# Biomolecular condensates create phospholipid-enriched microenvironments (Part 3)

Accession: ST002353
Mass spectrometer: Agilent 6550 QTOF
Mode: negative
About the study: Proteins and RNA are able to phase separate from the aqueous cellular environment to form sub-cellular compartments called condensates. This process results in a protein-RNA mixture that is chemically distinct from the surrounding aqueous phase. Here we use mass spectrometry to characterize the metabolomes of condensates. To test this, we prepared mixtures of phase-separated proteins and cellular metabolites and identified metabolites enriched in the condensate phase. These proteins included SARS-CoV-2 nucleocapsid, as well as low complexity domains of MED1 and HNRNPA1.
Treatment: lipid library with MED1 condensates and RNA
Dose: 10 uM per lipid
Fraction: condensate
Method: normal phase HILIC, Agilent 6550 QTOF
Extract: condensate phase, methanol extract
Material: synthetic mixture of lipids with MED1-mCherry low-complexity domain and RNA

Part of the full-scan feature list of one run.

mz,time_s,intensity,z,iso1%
265.006,516,7.8e3,-,-
459.012,516,7.7e3,-,-
113.989,516,7.7e3,-,-
531.013,516,7.6e3,-,-
350.016,516,7.5e3,-,-
519.019,516,7.5e3,-,-
539.020,516,7.3e3,-,-
223.008,516,6.4e3,-,-
311.169,517,1.9e4,-,-
912.519,517,1.9e4,1,52
740.377,517,1.6e4,-,-
259.005,517,1.4e4,-,-
934.502,517,1.4e4,-,-
265.147,517,1.3e4,-,-
339.199,517,1.1e4,-,-
283.009,517,8.3e3,-,-
537.017,517,8.0e3,-,-
363.012,517,7.9e3,-,-
383.017,517,7.7e3,-,-
525.018,517,7.6e3,-,-
204.991,517,7.4e3,-,-
140.000,517,7.2e3,-,-
310.012,517,6.5e3,-,-
452.022,517,6.4e3,-,-
854.362,518,3.3e4,1,55
360.033,518,2.3e4,-,-
932.337,518,2.0e4,1,59
325.184,518,1.8e4,-,-
914.375,518,1.8e4,-,-
794.394,518,1.8e4,-,-
854.410,518,1.6e4,-,-
113.927,518,1.1e4,-,-
206.017,518,9.1e3,-,-
127.002,518,8.7e3,-,-
128.997,518,7.0e3,-,-
231.062,519,3.4e4,-,-
186.975,519,3.3e4,-,-
207.139,519,2.9e4,-,-
1339.832,519,1.6e4,1,71
129.056,519,1.2e4,-,-
185.118,519,1.0e4,-,-
381.250,519,1.0e4,-,-
143.074,519,9.5e3,-,-
281.248,519,8.9e3,-,-
121.030,519,6.9e3,-,-
763.456,519,6.7e3,-,-
311.295,520,1.4e4,-,-
393.267,520,1.3e4,-,-
157.089,520,1.2e4,-,-
213.150,520,1.2e4,-,-
199.135,520,1.0e4,-,-
337.205,520,9.6e3,-,-
285.270,520,9.4e3,-,-
201.113,520,9.4e3,-,-
195.139,520,9.0e3,-,-
247.170,520,8.8e3,-,-
294.178,520,8.7e3,-,-
115.040,520,8.3e3,-,-
215.128,520,8.2e3,-,-
297.245,520,8.2e3,-,-
240.132,520,8.0e3,-,-
257.239,520,6.5e3,-,-
1077.193,521,2.6e4,2,122
228.205,521,1.9e4,-,-
250.145,521,1.7e4,-,-
325.310,521,1.0e4,-,-
206.157,521,9.2e3,-,-
241.142,521,8.6e3,-,-
694.462,521,8.4e3,-,-
242.220,521,7.7e3,-,-
224.137,521,7.6e3,-,-
267.233,521,7.0e3,-,-
189.051,522,1.0e4,-,-
1290.850,522,8.5e3,2,119
233.079,524,2.3e4,-,-
1388.413,524,1.2e4,2,86
221.072,525,1.0e4,-,-
691.397,525,8.6e3,-,-
187.072,527,2.3e4,-,-
710.426,527,1.1e4,-,-
147.030,527,1.1e4,-,-
226.986,527,1.0e4,-,-
606.413,528,3.0e4,1,37
656.407,528,2.7e4,1,36
773.585,528,7.9e3,-,-
655.421,528,6.3e3,-,-
684.442,529,1.9e4,-,-
883.503,529,1.4e4,1,52
1373.905,529,8.5e3,2,88
224.059,530,1.1e4,-,-
663.434,531,1.1e4,-,-
277.098,532,1.2e4,-,-
751.968,533,2.0e4,1,40
1062.685,533,1.3e4,2,116
114.020,534,5.9e3,-,-
308.186,536,1.9e4,-,-
205.160,536,1.4e4,-,-
134.895,536,8.2e3,-,-
143.108,537,3.1e4,-,-
185.155,537,2.3e4,-,-
174.088,537,1.9e4,-,-
191.998,537,1.8e4,-,-
211.134,537,1.8e4,-,-
129.092,537,1.7e4,-,-
193.087,538,4.1e4,-,-
157.124,538,3.8e4,-,-
251.129,538,2.6e4,-,-
441.249,538,2.3e4,2,51
213.186,538,2.2e4,-,-
236.139,538,2.0e4,-,-
752.469,538,1.9e4,-,-
219.101,538,1.6e4,-,-
275.165,538,1.3e4,-,-
187.097,538,1.3e4,-,-
325.310,538,1.2e4,-,-
980.017,538,1.2e4,-,-
115.077,538,1.0e4,-,-
281.248,538,9.7e3,-,-
206.156,538,9.5e3,-,-
195.139,538,8.1e3,-,-
1078.698,538,6.4e3,-,-
231.175,538,6.3e3,-,-
171.139,539,3.7e4,-,-
199.170,539,3.5e4,-,-
207.139,539,2.8e4,-,-
277.180,539,2.8e4,1,23
171.101,539,2.5e4,-,-
159.069,539,2.4e4,-,-
365.236,539,2.0e4,-,-
297.280,539,2.0e4,-,-
99.009,539,1.8e4,-,-
762.453,539,1.8e4,1,40
227.040,539,1.6e4,-,-
393.267,539,1.6e4,-,-
269.139,539,1.5e4,-,-
129.056,539,1.3e4,-,-
157.088,539,1.3e4,-,-
199.135,539,1.2e4,-,-
213.150,539,1.2e4,-,-
143.075,539,1.2e4,-,-
241.181,539,1.2e4,-,-
185.118,539,1.1e4,-,-
247.170,539,1.0e4,-,-
201.113,539,9.8e3,-,-
297.244,539,9.7e3,-,-
876.668,539,8.9e3,-,-
295.158,539,8.1e3,-,-
307.156,539,7.9e3,-,-
267.232,539,7.6e3,-,-
181.087,539,6.6e3,-,-
156.030,540,1.6e4,-,-
1108.149,540,1.6e4,2,105
241.142,540,1.0e4,-,-
140.988,540,1.0e4,-,-
337.205,540,9.4e3,-,-
388.188,540,8.9e3,-,-
127.002,540,8.6e3,-,-
121.030,540,8.5e3,-,-
185.081,540,8.4e3,-,-
215.129,540,8.4e3,-,-
229.144,540,7.4e3,-,-
1339.833,540,6.8e3,-,-
94.994,541,3.9e4,-,-
131.035,541,3.0e4,-,-
244.988,541,2.2e4,-,-
168.991,541,2.1e4,-,-
118.051,541,1.7e4,-,-
142.995,541,1.4e4,-,-
173.081,541,1.1e4,-,-
294.178,541,1.0e4,-,-
161.044,541,9.8e3,-,-
257.077,541,6.0e3,-,-
130.993,542,2.3e4,-,-
914.379,542,2.2e4,1,49
131.945,542,1.7e4,-,-
854.410,542,1.6e4,1,49
230.069,542,1.4e4,-,-
210.932,542,1.1e4,-,-
381.251,542,1.0e4,-,-
222.951,542,9.0e3,-,-
884.414,542,8.5e3,-,-
133.924,542,8.5e3,-,-
333.130,542,8.0e3,-,-
457.230,542,7.6e3,-,-
488.712,543,4.1e4,2,46
854.361,543,3.7e4,1,51
162.984,543,3.3e4,-,-
932.337,543,2.8e4,1,54
100.004,543,2.1e4,-,-
322.032,543,2.1e4,-,-
974.432,543,2.0e4,1,52
157.000,543,1.8e4,-,-
208.935,543,1.6e4,-,-
192.992,543,1.4e4,-,-
190.999,543,1.3e4,-,-
165.020,543,1.3e4,-,-
978.430,543,1.2e4,-,-
204.017,543,1.0e4,-,-
101.934,543,9.8e3,-,-
191.016,543,9.1e3,-,-
